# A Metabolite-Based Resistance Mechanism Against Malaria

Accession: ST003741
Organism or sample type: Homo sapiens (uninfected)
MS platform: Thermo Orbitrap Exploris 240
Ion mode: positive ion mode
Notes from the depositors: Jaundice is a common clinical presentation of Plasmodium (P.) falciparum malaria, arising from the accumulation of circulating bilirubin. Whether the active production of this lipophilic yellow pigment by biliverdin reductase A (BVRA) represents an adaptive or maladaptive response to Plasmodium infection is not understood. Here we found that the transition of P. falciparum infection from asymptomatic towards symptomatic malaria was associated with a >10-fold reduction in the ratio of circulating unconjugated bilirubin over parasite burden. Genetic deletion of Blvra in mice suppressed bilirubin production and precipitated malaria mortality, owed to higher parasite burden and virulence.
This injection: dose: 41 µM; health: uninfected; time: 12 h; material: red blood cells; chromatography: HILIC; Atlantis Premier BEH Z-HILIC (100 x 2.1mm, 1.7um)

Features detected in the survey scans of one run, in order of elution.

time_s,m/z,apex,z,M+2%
54,268.1750,3.4e5,-,-
54,216.1590,3.3e5,-,-
54,528.2323,3.1e5,-,-
54,370.2429,2.9e5,-,-
54,210.1119,2.6e5,-,-
54,467.3004,2.5e5,-,-
54,358.2430,2.3e5,-,-
54,494.1912,2.1e5,-,-
54,214.2525,1.9e5,-,-
54,680.4235,1.8e5,-,-
54,61.0476,1.7e5,-,-
54,349.1388,1.5e5,-,-
54,512.2016,1.5e5,-,-
54,244.1176,1.2e5,-,-
54,465.2483,1.1e5,-,-
54,405.1648,1.1e5,-,-
54,137.0456,9.3e4,-,-
55,450.3781,5.1e5,1,-
55,270.1907,5.0e5,-,-
55,226.1070,4.5e5,-,-
55,325.2268,3.9e5,-,-
55,633.2543,3.7e5,-,-
55,423.2743,2.7e5,-,-
55,696.4359,2.6e5,-,-
55,445.2869,2.6e5,-,-
55,379.2481,2.4e5,-,-
55,489.3141,2.4e5,-,-
55,342.2116,2.3e5,-,-
55,214.1071,1.5e5,-,-
55,423.1756,1.4e5,-,-
55,421.2222,8.9e4,-,-
56,506.3158,6.7e5,-,-
56,652.4100,6.6e5,1,-
56,298.1855,5.7e5,-,-
56,193.1431,5.3e5,-,-
56,130.1583,5.0e5,-,-
56,391.1492,4.4e5,-,-
56,288.2892,3.5e5,-,-
56,550.3420,3.5e5,-,-
56,440.3362,3.4e5,-,-
